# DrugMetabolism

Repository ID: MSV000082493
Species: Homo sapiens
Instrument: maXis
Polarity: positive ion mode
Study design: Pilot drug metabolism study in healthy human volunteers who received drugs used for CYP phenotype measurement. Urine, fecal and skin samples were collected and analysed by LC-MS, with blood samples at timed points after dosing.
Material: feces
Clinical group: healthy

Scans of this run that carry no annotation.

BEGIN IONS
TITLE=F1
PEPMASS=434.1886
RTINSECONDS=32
127.0853 2
169.0917 5
181.0335 2
201.0691 3
203.2379 2
219.1075 2
234.9960 2
246.1123 2
272.1345 3
301.1096 2
323.1723 2
324.1520 2
326.9939 2
347.1683 2
357.1088 2
360.6723 2
363.1182 2
375.1493 2
376.1703 3
377.1498 2
384.9955 2
392.1804 3
394.1821 2
416.1638 2
432.0609 2
432.1017 2
432.5316 2
434.1891 100
END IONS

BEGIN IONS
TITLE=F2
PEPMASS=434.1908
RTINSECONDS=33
111.0234 3
129.1340 3
159.0560 3
176.0481 4
192.0990 4
196.1407 4
200.0229 4
201.0626 3
230.1290 4
233.0790 3
259.1224 3
274.1661 3
278.1017 3
289.1782 3
322.0830 4
325.1419 3
335.0713 3
350.1591 3
350.8057 4
375.8276 3
382.1258 5
389.1807 3
392.1886 4
416.1749 11
416.2285 3
417.1851 3
432.1749 3
434.1920 100
END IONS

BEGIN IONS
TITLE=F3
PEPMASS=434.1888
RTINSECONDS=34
127.0688 3
144.9597 4
169.0953 6
198.1629 4
201.0609 5
244.1868 4
248.9968 3
254.1724 5
263.9451 4
288.0948 3
293.0854 4
306.1358 3
312.8995 3
315.0117 3
323.1036 3
323.1627 4
338.1843 4
359.1162 4
371.1762 3
374.1719 3
389.4806 5
394.8394 4
406.1842 4
411.6512 4
416.1627 9
417.1733 7
431.2149 4
434.1884 100
END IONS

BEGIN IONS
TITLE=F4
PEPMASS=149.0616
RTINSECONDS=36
126.9601 73
130.0842 61
130.9608 100
132.0978 88
END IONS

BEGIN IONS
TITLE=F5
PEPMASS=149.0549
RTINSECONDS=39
84.0385 7
105.0288 18
130.0013 5
131.9960 8
149.0574 100
END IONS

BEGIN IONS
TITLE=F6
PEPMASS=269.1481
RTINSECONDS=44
81.0291 7
152.0614 5
162.0180 8
193.0777 7
209.0879 8
209.9631 5
222.1104 8
239.9704 4
241.2428 6
262.9529 4
263.1204 10
265.1141 6
269.1494 100
END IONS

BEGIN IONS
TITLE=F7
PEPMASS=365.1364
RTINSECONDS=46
85.0229 8
130.0849 11
163.0325 5
277.0074 5
296.9216 5
300.9131 5
323.8752 5
329.1590 5
338.1523 7
345.0956 6
363.1367 5
365.1390 100
END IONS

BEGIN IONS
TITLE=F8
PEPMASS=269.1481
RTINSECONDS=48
83.0440 9
85.0883 6
130.0464 9
153.9771 6
169.0950 32
200.0378 6
208.1037 5
217.0048 11
224.0235 9
229.0258 6
230.0733 7
231.8670 7
235.0657 8
235.1552 9
239.0086 9
241.0645 7
251.1354 5
261.1463 10
269.1472 100
END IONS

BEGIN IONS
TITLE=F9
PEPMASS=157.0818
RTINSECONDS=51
106.9879 11
114.9649 6
115.9567 7
124.9964 13
133.9730 16
135.9367 7
141.0493 5
144.0238 9
157.0805 100
END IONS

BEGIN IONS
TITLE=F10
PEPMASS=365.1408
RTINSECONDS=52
151.0907 10
213.0001 6
285.9900 5
312.0740 5
312.9966 4
319.1348 7
335.8966 8
345.8706 5
347.9789 6
365.1369 100
END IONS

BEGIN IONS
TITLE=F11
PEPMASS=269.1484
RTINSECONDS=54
120.0063 4
163.0356 5
167.1384 5
169.0894 15
173.0974 5
180.9995 6
186.1061 8
190.0769 4
209.1161 5
233.9222 11
241.1182 9
243.0305 5
245.1796 5
246.9090 6
269.1475 100
END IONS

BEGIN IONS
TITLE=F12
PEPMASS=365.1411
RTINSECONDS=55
228.9241 6
243.1097 11
286.0291 7
300.9007 5
317.1977 6
339.4059 6
365.1375 100
END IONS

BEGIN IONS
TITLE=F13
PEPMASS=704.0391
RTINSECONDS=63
264.0106 5
366.1609 4
389.1978 4
414.9586 4
515.9382 3
520.8998 5
551.6697 4
556.8589 5
578.9396 4
593.1160 5
601.9728 4
602.0291 7
603.8859 4
622.0357 4
642.8421 5
643.8599 4
643.9161 4
644.0109 100
645.0216 40
659.9403 7
701.1807 4
END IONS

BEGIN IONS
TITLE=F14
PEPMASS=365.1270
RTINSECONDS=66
177.0490 94
205.0246 55
254.1011 55
257.8813 65
277.9346 81
278.1118 71
302.8723 100
305.1189 77
306.1429 55
306.8516 65
308.9112 52
323.8722 55
337.2019 65
337.9180 71
343.8094 61
347.1096 77
END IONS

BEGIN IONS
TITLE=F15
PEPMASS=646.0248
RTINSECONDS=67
281.0597 3
337.1072 13
337.9711 2
387.1913 3
443.3256 3
525.9094 2
548.3054 2
568.9127 2
570.8289 3
570.8845 2
589.1352 2
622.0243 5
644.0117 100
646.0155 4
END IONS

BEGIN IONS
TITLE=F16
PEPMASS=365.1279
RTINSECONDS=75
156.0737 58
201.1247 42
203.1046 50
220.1125 46
261.8882 88
301.0846 37
306.9367 52
323.3659 100
337.8643 52
357.9342 46
END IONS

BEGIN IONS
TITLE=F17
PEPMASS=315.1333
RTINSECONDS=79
105.0070 6
105.0284 9
129.0503 7
149.0577 100
150.0578 36
170.0516 6
176.9825 9
226.0833 4
228.8896 4
235.0570 5
245.0306 5
248.9006 5
250.9397 13
277.0805 7
291.9034 6
313.1653 4
END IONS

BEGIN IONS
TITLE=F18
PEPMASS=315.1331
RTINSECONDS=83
105.0212 4
105.0420 4
106.0326 10
149.0569 100
150.0618 17
151.0600 4
154.9331 6
196.1147 5
200.2345 5
220.9624 8
235.1459 5
249.0907 5
249.9443 5
250.0424 5
252.0202 3
255.8869 7
259.0521 4
264.3247 3
265.9095 4
286.1518 5
286.9868 6
292.0287 5
297.1433 4
END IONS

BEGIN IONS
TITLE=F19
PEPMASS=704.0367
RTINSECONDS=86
333.9989 6
407.0446 3
428.9270 3
482.8503 3
517.4676 3
529.8743 3
548.8498 4
562.7424 4
622.0305 4
644.0137 100
645.0214 16
645.0723 4
648.9813 3
684.0283 4
END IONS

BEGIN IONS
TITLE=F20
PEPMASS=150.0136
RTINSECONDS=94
104.0022 76
116.9636 100
127.1691 69
132.0024 93
150.0107 59
END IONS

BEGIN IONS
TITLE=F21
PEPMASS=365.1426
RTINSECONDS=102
245.0633 52
300.9094 57
303.1000 100
313.0637 38
325.9161 38
334.1017 60
341.4225 43
362.4311 48
363.2473 50
END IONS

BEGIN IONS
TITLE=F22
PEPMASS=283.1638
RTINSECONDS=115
96.0757 5
108.0498 5
111.1127 4
116.0663 6
121.0539 4
152.0706 5
159.9451 4
183.1138 4
210.1275 9
225.1199 13
227.0208 5
237.0607 5
253.1178 5
254.0074 5
260.9351 5
263.0246 4
267.9197 5
283.1675 100
END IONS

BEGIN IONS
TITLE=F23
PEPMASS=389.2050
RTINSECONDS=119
86.0927 6
101.0574 7
111.0500 5
140.9731 5
141.0706 6
181.0498 7
191.1008 5
197.1049 5
236.1034 4
236.9684 4
253.1520 5
258.1016 5
335.0281 4
335.1592 10
347.0379 6
352.2085 8
359.1300 5
369.1871 4
369.2089 6
387.1664 6
389.2073 100
END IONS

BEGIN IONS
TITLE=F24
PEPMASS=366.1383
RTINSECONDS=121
142.0440 100
149.0524 36
149.1119 45
150.0552 48
163.0737 52
172.0734 57
185.0673 57
197.0613 43
199.9965 52
201.1191 52
203.0775 36
211.0854 61
239.1241 64
279.0923 59
285.0054 39
292.1418 61
300.1856 57
301.1142 64
312.9788 61
322.1535 52
331.0777 45
347.1338 59
359.2404 48
END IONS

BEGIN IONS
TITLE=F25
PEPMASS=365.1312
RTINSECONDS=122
142.0518 3
196.0527 4
197.1868 3
226.1386 3
227.0399 5
239.0271 4
251.1516 4
256.1229 3
261.9912 6
279.1185 4
295.9428 3
301.0906 4
307.1836 5
310.1810 3
318.0439 7
350.1117 4
360.1887 6
361.8873 3
365.1358 100
END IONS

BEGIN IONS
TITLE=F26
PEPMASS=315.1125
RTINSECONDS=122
103.0339 4
105.0281 11
106.0303 6
121.0959 5
149.0578 100
150.0611 18
151.0645 6
168.0738 4
172.1171 5
183.0056 5
221.0158 5
234.1112 4
236.0906 18
237.0243 8
240.1143 5
254.9763 5
261.0959 5
262.1119 4
269.1994 8
273.9675 6
289.8942 5
293.0539 4
296.1490 4
297.0836 9
297.9136 5
298.1241 6
313.1401 6
END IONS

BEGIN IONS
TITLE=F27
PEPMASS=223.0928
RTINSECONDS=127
105.0284 6
125.0686 9
166.1217 8
177.0540 7
178.1075 7
191.1227 10
194.0315 10
217.0741 6
223.0905 100
END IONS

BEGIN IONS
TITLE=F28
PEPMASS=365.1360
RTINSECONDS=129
120.0791 8
150.0845 10
170.0547 9
172.0368 7
176.0715 10
183.0552 8
214.1288 13
216.0824 15
217.0863 7
221.0121 7
239.1174 8
243.0810 5
244.9286 6
245.1035 7
252.0854 9
265.0328 13
278.1773 8
283.1066 10
303.8753 7
307.0143 7
308.6765 7
313.0913 7
314.3639 7
321.0916 14
343.7002 8
350.1134 8
363.2955 8
365.1344 100
END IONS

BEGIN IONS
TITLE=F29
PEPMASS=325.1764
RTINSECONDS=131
134.0658 2
146.0751 2
159.0982 1
201.0729 2
205.0445 1
207.1100 13
208.1177 3
208.9880 2
220.1206 1
225.1171 2
226.0921 1
226.9942 2
235.0709 2
261.0338 2
266.1087 2
277.1042 1
278.0243 2
280.9276 1
283.1002 2
293.1592 1
302.1778 1
307.7541 2
308.0611 2
309.1823 1
317.1482 2
323.1527 3
323.2032 2
325.1755 100
END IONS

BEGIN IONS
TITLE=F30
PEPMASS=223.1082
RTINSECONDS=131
105.0287 6
121.0426 5
123.0530 9
133.0604 5
160.0279 4
162.0817 13
189.0926 6
190.0313 7
195.0824 9
206.1482 4
213.0159 4
217.9791 7
218.0108 4
223.1069 100
END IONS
